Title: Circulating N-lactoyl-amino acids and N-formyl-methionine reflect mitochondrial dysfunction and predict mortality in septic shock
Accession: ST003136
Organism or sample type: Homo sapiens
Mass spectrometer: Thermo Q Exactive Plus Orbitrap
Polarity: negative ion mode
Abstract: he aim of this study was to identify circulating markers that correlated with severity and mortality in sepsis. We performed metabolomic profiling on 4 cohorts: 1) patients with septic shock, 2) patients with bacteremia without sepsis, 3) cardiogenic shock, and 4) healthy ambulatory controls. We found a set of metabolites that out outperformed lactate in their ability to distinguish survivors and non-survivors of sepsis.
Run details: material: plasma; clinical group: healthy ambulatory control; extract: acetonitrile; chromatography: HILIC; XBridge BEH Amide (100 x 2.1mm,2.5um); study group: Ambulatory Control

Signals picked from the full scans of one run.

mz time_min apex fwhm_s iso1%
442.993 5.75 5.9e5 6 -
364.060 5.75 5.5e5 6 -
672.971 5.75 5.1e5 7 -
171.028 5.75 4.8e5 10 -
446.063 5.75 4.2e5 5 -
508.964 5.75 4.1e5 5 -
334.049 5.75 2.1e5 7 -
255.056 5.75 1.9e5 12 -
116.024 5.75 1.5e5 7 -
141.002 5.76 4.6e5 20 -
648.046 5.76 4.3e5 6 -
97.027 5.76 3.0e5 7 -
337.060 5.76 2.3e5 7 -
221.067 5.76 2.2e5 9 -
362.033 5.76 2.2e5 6 -
416.053 5.76 2.1e5 6 -
664.983 5.76 2.1e5 9 -
836.976 5.76 1.9e5 8 -
280.031 5.76 1.8e5 6 -
419.063 5.76 1.8e5 6 -
124.006 5.76 1.7e5 9 -
650.053 5.78 7.5e5 5 -
732.056 5.78 4.6e5 5 -
128.005 5.78 3.9e5 23 -
754.973 5.78 2.6e5 7 -
113.993 5.78 2.3e5 26 -
198.027 5.78 2.2e5 5 -
821.504 5.78 2.1e5 16 -
73.002 5.78 1.5e5 5 -
70.340 5.80 7.7e5 18 -
223.031 5.80 7.6e5 15 -
698.500 5.80 5.9e5 10 -
469.064 5.80 5.2e5 32 -
739.501 5.80 4.4e5 9 -
768.021 5.80 4.2e5 8 55
862.003 5.80 4.1e5 16 -
469.057 5.80 4.1e5 23 -
387.060 5.80 3.7e5 32 -
727.019 5.80 3.5e5 10 -
79.451 5.80 3.5e5 15 -
374.014 5.80 2.7e5 10 -
70.339 5.80 1.8e5 20 -
345.027 5.80 1.8e5 13 -
117.259 5.80 1.6e5 13 -
88.563 5.80 1.5e5 9 -
918.978 5.80 1.5e5 8 -
223.129 5.82 4.9e5 11 -
850.023 5.82 4.6e5 9 -
809.022 5.82 4.5e5 8 -
387.277 5.82 4.0e5 20 -
619.020 5.82 3.8e5 11 -
76.257 5.82 3.5e5 34 -
118.969 5.82 2.5e5 30 -
142.076 5.82 2.4e5 25 -
932.026 5.82 2.4e5 7 -
305.052 5.82 2.4e5 32 -
746.985 5.82 1.9e5 9 -
82.114 5.82 1.5e5 31 -
70.451 5.82 1.3e5 31 -
961.548 5.82 1.3e5 10 -
538.019 5.82 1.2e5 8 -
116.972 5.84 7.4e5 36 -
305.199 5.84 6.8e5 20 -
944.005 5.84 3.1e5 11 -
780.502 5.84 2.3e5 15 -
955.986 5.84 1.9e5 13 -
469.365 5.84 1.7e5 18 -
341.109 5.86 7.7e5 6 -
305.047 5.86 5.7e5 33 -
401.130 5.86 5.0e5 6 -
121.044 5.86 4.5e5 6 -
891.024 5.86 3.9e5 9 -
155.033 5.86 3.6e5 21 -
699.000 5.86 3.2e5 5 -
833.485 5.86 2.8e5 16 -
741.005 5.86 2.7e5 9 -
838.043 5.86 2.6e5 11 -
920.045 5.86 2.5e5 17 -
686.018 5.86 2.5e5 15 -
553.013 5.86 2.4e5 32 -
903.506 5.86 2.3e5 8 144
456.017 5.86 1.3e5 31 -
141.004 5.88 6.5e5 17 -
387.006 5.88 4.9e5 9 -
862.506 5.88 1.9e5 11 -
537.016 5.90 5.4e5 23 -
825.048 5.90 4.1e5 6 -
879.546 5.90 1.9e5 10 -
109.041 5.90 1.4e5 28 -
468.691 5.90 1.1e5 10 -
141.028 5.92 7.6e5 23 -
210.050 5.92 6.6e5 6 -
577.059 5.92 5.4e5 8 -
661.042 5.92 4.7e5 6 -
743.045 5.92 4.4e5 5 -
140.993 5.92 4.1e5 20 -
579.039 5.92 3.3e5 6 -
223.005 5.92 2.9e5 24 -
701.023 5.92 2.6e5 14 -
469.001 5.92 2.6e5 6 -
